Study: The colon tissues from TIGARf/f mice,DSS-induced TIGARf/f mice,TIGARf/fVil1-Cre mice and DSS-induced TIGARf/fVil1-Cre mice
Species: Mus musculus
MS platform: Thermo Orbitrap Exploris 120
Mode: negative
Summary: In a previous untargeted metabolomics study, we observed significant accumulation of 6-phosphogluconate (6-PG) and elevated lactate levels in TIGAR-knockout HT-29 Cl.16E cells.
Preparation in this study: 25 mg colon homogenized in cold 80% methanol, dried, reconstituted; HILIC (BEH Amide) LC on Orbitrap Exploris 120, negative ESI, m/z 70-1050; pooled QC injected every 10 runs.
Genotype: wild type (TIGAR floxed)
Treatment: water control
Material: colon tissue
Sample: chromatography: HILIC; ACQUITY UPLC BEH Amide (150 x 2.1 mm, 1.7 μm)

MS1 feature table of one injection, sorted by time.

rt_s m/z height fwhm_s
79 245.9031 1.2e5 9
79 629.5146 1.1e5 1
80 401.2306 3.3e5 2
80 96.3917 2.9e5 3
80 343.2273 2.4e5 2
80 733.4816 1.9e5 1
80 466.2991 1.7e5 1
80 377.2307 1.6e5 4
80 473.2826 1.6e5 6
80 343.0326 1.5e5 1
80 471.3324 1.3e5 4
80 196.0251 9.4e5 1
80 248.1325 5.2e5 1
80 444.3150 5.1e5 1
80 950.4715 3.5e5 2
80 275.1433 3.4e5 1
80 1029.5083 3.3e5 2
80 963.4789 1.7e5 3
80 181.0016 1.3e5 1
80 709.4812 5.2e5 2
80 199.0070 4.0e5 1
80 793.5393 3.8e5 1
80 951.5351 3.2e5 2
80 96.6157 1.7e5 2
80 432.2517 1.4e5 1
80 355.1579 1.3e5 1
80 495.2786 1.3e5 1
80 434.2366 7.4e5 1
80 183.1390 6.9e5 3
80 923.5060 5.5e5 3
80 418.2992 4.8e5 1
80 285.2435 4.7e5 2
80 93.5011 3.9e5 3
80 241.1445 3.5e5 2
80 321.1297 3.2e5 1
80 242.1010 2.9e5 1
80 403.1321 2.3e5 1
80 93.6126 2.0e5 2
80 96.5032 1.7e5 3
80 293.2122 1.6e5 4
80 928.4906 1.2e5 2
80 254.1397 1.1e5 5
81 839.4852 7.3e5 2
81 255.1966 2.6e5 2
81 499.3579 2.3e5 4
81 416.2833 2.2e5 1
81 711.4962 2.1e5 1
81 315.1125 2.0e5 2
81 276.0514 2.0e5 3
81 333.0853 1.9e5 1
81 255.1003 1.9e5 1
81 925.5204 6.7e5 2
81 178.0510 5.7e5 7
81 93.7250 5.2e5 2
81 412.2524 4.3e5 1
81 203.0872 3.2e5 3
81 833.5321 3.0e5 2
81 93.8365 2.8e5 2
81 442.2913 2.5e5 3
81 685.4810 2.2e5 1
81 251.1286 2.1e5 3
81 829.5012 1.8e5 2
81 93.9490 1.8e5 2
81 904.4921 1.7e5 2
81 687.4964 1.4e5 1
81 298.1450 1.3e5 10
81 134.8947 5.8e5 4
81 91.1698 3.8e5 2
81 235.1703 3.0e5 1
81 252.1241 2.9e5 1
81 831.5169 2.5e5 2
81 234.0407 2.1e5 3
81 745.5321 2.0e5 1
81 167.1441 1.8e5 5
82 901.5202 9.9e5 2
82 899.5048 8.9e5 2
82 90.8344 8.3e5 2
82 91.0583 7.5e5 2
82 267.1238 3.8e5 2
82 90.9459 3.8e5 2
82 903.5330 3.7e5 2
82 241.1809 3.7e5 5
82 353.2303 3.2e5 4
82 805.5025 3.0e5 2
82 566.4427 2.6e5 1
82 91.2823 2.2e5 2
82 486.3186 1.9e5 2
82 902.4769 1.5e5 2
82 159.9391 1.5e5 11
82 151.0401 1.4e5 2
82 983.5212 1.3e5 1
82 514.3498 1.3e5 4
82 805.5476 1.2e5 1
82 91.3937 1.2e5 1
82 505.2076 5.5e5 3
82 875.5041 4.8e5 2
82 88.1676 4.2e5 2
82 227.1652 3.9e5 4
82 461.3763 3.9e5 2
82 877.5194 3.4e5 2
82 88.3916 2.9e5 2
82 88.2791 2.0e5 2
82 508.1822 1.8e5 2
82 781.5012 1.7e5 2
82 210.9347 1.5e5 5
82 88.5031 1.5e5 1
82 87.9437 1.4e5 1
82 134.8654 1.2e5 5
82 767.4852 9.6e5 1
82 538.4110 6.9e5 1
82 235.1374 6.9e5 2
82 557.4575 6.0e5 2
82 176.0353 3.8e5 3
82 559.4730 3.7e5 2
82 447.3606 3.0e5 2
82 360.2209 2.6e5 1
82 85.7249 2.0e5 1
82 879.5343 2.0e5 2
82 873.4889 1.5e5 1
82 165.0305 1.5e5 3
82 165.0557 1.4e5 3
82 745.4984 9.2e5 1
82 225.1108 7.9e5 1
82 333.2071 6.3e5 1
82 188.0387 4.6e5 1
82 853.5197 3.2e5 1
82 851.5037 3.0e5 2
82 169.1234 3.0e5 4
82 85.5010 2.7e5 1
82 301.0466 2.7e5 1
82 248.1655 2.4e5 1
82 283.2278 2.1e5 4
82 119.9761 1.9e5 4
82 181.1597 1.7e5 1
82 155.1078 1.7e5 3
82 250.1529 1.4e5 3
83 767.5225 1.0e6 5
83 381.3369 9.7e5 1
83 213.1496 9.2e5 2
83 743.4854 8.5e5 1
83 741.5072 7.7e5 4
83 93.0346 6.5e5 1
83 273.1344 5.0e5 1
83 361.1990 4.9e5 1
83 253.1081 4.6e5 1
83 715.4913 4.2e5 4
83 179.0348 4.0e5 11
83 462.3257 3.5e5 1
83 222.0019 3.2e5 1
83 199.1339 2.7e5 2
83 460.3096 2.2e5 1
83 315.1966 1.6e5 2
83 239.1653 1.4e5 3
83 243.1603 1.4e5 1
83 763.4924 1.4e5 5
83 133.0506 1.3e5 1
83 567.3667 9.5e5 1
83 225.0077 8.6e5 2
83 518.3226 4.3e5 1
83 597.3513 4.2e5 1
83 355.3212 4.2e5 1
83 203.0815 3.6e5 3
83 206.0857 3.1e5 1
83 351.2155 3.0e5 1
83 716.4449 2.5e5 1
83 531.3226 2.2e5 1
83 353.3057 2.1e5 2
83 251.1653 1.4e5 1
83 379.3212 1.4e5 1
83 115.0401 1.2e5 8
83 774.5054 9.6e5 1
83 327.2905 6.2e5 1
83 778.5393 5.4e5 1
83 311.1505 5.1e5 1
83 800.5221 3.8e5 1
83 313.1812 3.7e5 1
83 225.1497 3.3e5 3
83 233.1546 3.2e5 3
83 185.1183 3.1e5 2
83 311.2228 2.8e5 2
83 764.5240 2.7e5 1
83 754.5404 2.1e5 1
83 321.2099 2.0e5 1
83 713.4748 1.6e5 3
83 205.1234 1.5e5 2
83 832.5102 1.5e5 1
83 283.1916 1.4e5 2
84 766.5095 9.7e5 4
84 794.5392 9.4e5 1
84 149.0609 9.3e5 1
84 792.5214 8.4e5 2
84 313.2384 7.4e5 2
84 768.5250 6.6e5 4
84 249.1495 6.1e5 41
84 758.5362 5.9e5 1
84 321.2436 5.5e5 1
84 780.5176 4.7e5 2
84 793.5392 4.4e5 3
84 742.5090 4.4e5 4
84 153.9816 4.4e5 2
84 804.5176 4.4e5 2
84 745.5316 3.8e5 1
84 804.3603 3.8e5 1
84 99.0088 3.6e5 2
84 896.5282 3.5e5 2
84 756.5185 3.0e5 1
84 299.1414 3.0e5 1
84 728.5244 2.9e5 1
84 321.2202 2.9e5 1
84 782.5355 2.8e5 2
84 347.2589 2.7e5 1
84 243.1966 2.7e5 2
84 764.4867 2.6e5 1
84 263.1651 2.3e5 1
84 373.2589 2.2e5 1
84 191.1078 2.1e5 2
84 80.9652 2.1e5 2
84 267.1966 1.7e5 5
84 716.4935 1.7e5 4
84 285.1344 1.6e5 2
84 481.1632 1.5e5 2
84 259.9871 1.3e5 2
84 391.1731 1.3e5 1
84 277.1445 7.5e5 2
84 257.1395 6.2e5 2
84 770.5390 2.8e5 1
84 256.0617 2.7e5 1
84 881.5174 2.6e5 1
84 739.4903 2.6e5 4
84 257.2122 2.4e5 2
84 323.2228 2.1e5 2
84 697.3912 1.9e5 1
84 870.5132 1.9e5 1
84 72.9931 1.7e5 7
84 394.1268 1.5e5 2
84 96.0203 1.3e5 55
84 483.3113 1.3e5 1
84 811.5491 9.4e5 2
84 609.3407 7.1e5 1
84 587.3598 6.7e5 1
84 427.1971 6.4e5 3
84 356.1707 4.7e5 1
84 71.0139 4.6e5 4
84 391.1525 4.5e5 1
84 351.1330 4.2e5 2
84 451.1644 4.1e5 1
84 855.5030 3.9e5 1
84 857.5162 3.5e5 1
84 190.0510 2.9e5 3
84 358.1628 2.6e5 1
84 889.5209 2.5e5 2
84 460.1561 2.1e5 2
84 473.1560 1.9e5 1
84 691.3440 1.9e5 1
84 865.5179 1.6e5 1
84 475.0865 1.6e5 1
84 410.1146 1.5e5 1
84 815.5804 1.5e5 1
84 463.1308 1.5e5 2
84 409.1161 1.4e5 2
84 89.7250 1.3e5 1
84 129.0194 1.3e5 1
84 245.0568 1.2e5 5
84 126.9050 1.2e5 3
84 433.1372 1.1e5 1
84 539.1856 5.9e5 2
84 733.5025 4.2e5 2
84 274.0832 3.8e5 1
84 757.5010 2.7e5 2
84 977.2137 2.4e5 1
84 555.1574 2.0e5 1
84 843.5347 1.7e5 1
84 533.1681 1.7e5 2
84 867.5345 1.3e5 1
85 116.0354 7.9e5 1
85 387.0256 6.2e5 6
85 612.3176 6.0e5 2
85 773.5330 5.9e5 3
85 256.0286 3.2e5 2
85 621.1878 1.4e5 1
85 402.9996 1.3e5 6
85 305.0231 9.2e5 6
85 223.0200 6.9e5 6
85 381.0087 3.3e5 5
85 95.0251 3.2e5 1
85 463.0120 2.3e5 5
85 469.0289 2.2e5 2
85 335.1480 1.5e5 7
85 551.0321 1.3e5 1
85 382.2749 3.8e5 1
85 297.1345 3.6e5 1
85 93.0207 2.7e5 141
85 225.9945 2.1e5 6
85 119.9939 1.4e5 6
85 192.9590 1.3e5 6
85 189.0670 1.2e5 1
86 143.9915 1.0e6 66
86 283.0285 1.8e5 6
86 390.0002 1.3e5 6
86 172.9579 3.4e5 2
86 116.9725 3.1e5 5
86 154.9474 2.6e5 2
86 232.0252 2.6e5 6
86 668.4016 2.3e5 2
86 232.9247 2.1e5 2
86 276.9436 1.9e5 2
86 488.2358 1.9e5 1
86 121.9441 1.8e5 5
86 336.9098 1.6e5 2
86 254.9610 1.5e5 2
86 314.9279 1.5e5 2
86 338.1224 1.3e5 2
86 442.2913 1.2e5 2
86 180.0163 9.1e5 4
86 119.9470 5.4e5 6
86 665.4273 3.4e5 2
86 142.0203 3.2e5 60
86 358.9459 1.6e5 2
86 648.4113 1.4e5 2
86 119.0170 4.5e5 44
86 110.9580 1.2e5 2
87 110.9758 9.1e5 3
87 299.0315 2.2e5 3
87 229.0618 1.5e5 3
87 326.0507 7.3e5 3
87 405.0788 4.5e5 2
87 451.1203 3.2e5 3
87 487.0820 1.8e5 2
87 505.1351 1.6e5 2
87 242.0700 1.3e5 2
87 598.4185 5.2e5 3
87 399.0618 1.4e5 2
87 237.0620 1.4e5 4
88 595.4441 2.0e5 3
88 225.1108 1.5e5 5
88 99.0088 1.5e5 3
89 302.0265 2.2e5 4
89 173.0091 1.7e5 3
89 321.0340 1.5e5 3
90 785.1723 2.0e5 12
90 240.9249 2.7e5 6
91 603.8018 2.5e5 3
91 175.0513 2.1e5 3
91 219.8753 1.8e5 7
91 842.7602 1.3e5 3
91 858.7342 1.2e5 3
91 401.8983 8.5e5 4
91 587.8278 4.8e5 3
91 316.9212 4.7e5 4
91 197.9064 3.9e5 5
91 249.8921 3.8e5 4
91 222.8742 3.7e5 3
91 672.8053 3.1e5 3
91 240.9021 2.5e5 3
91 199.9017 1.7e5 5
91 773.7573 1.7e5 3
91 226.8694 1.6e5 3
91 162.9399 1.4e5 5
91 433.8462 1.3e5 4
91 211.9467 6.6e5 5
91 486.8760 5.3e5 3
91 502.8501 5.1e5 3
91 417.8722 4.4e5 4
91 571.8539 4.2e5 3
91 224.8711 3.3e5 3
91 152.9114 3.3e5 4
91 161.9136 3.1e5 3
91 757.7825 2.3e5 3
91 518.8240 2.1e5 3
91 206.9745 1.6e5 4
91 332.8951 1.4e5 4
91 247.8992 1.4e5 5
91 480.8592 1.3e5 3
92 210.9499 5.6e5 5
92 656.8316 1.9e5 4
92 832.4953 1.6e5 5
92 151.0262 2.5e5 4
92 688.7791 2.1e5 3
92 349.2784 1.8e5 5
92 134.8947 1.8e5 3
92 156.9635 4.7e5 3
92 745.5014 4.0e5 16
93 348.2750 9.2e5 5
93 193.0367 5.8e5 4
93 204.9812 3.2e5 6
93 417.3217 1.8e5 59
94 231.0411 2.5e5 12
94 193.0907 1.3e5 6
94 129.0922 2.2e5 4
94 433.3453 2.2e5 5
94 285.2072 2.1e5 5
94 199.1339 1.6e5 7
94 205.0618 1.1e5 4
95 289.0830 2.2e5 3
95 163.0612 1.5e5 9
95 165.0054 1.6e5 2
96 171.0121 4.2e5 3
96 116.0353 2.5e5 7
96 153.9816 2.5e5 3
96 255.1238 1.7e5 7
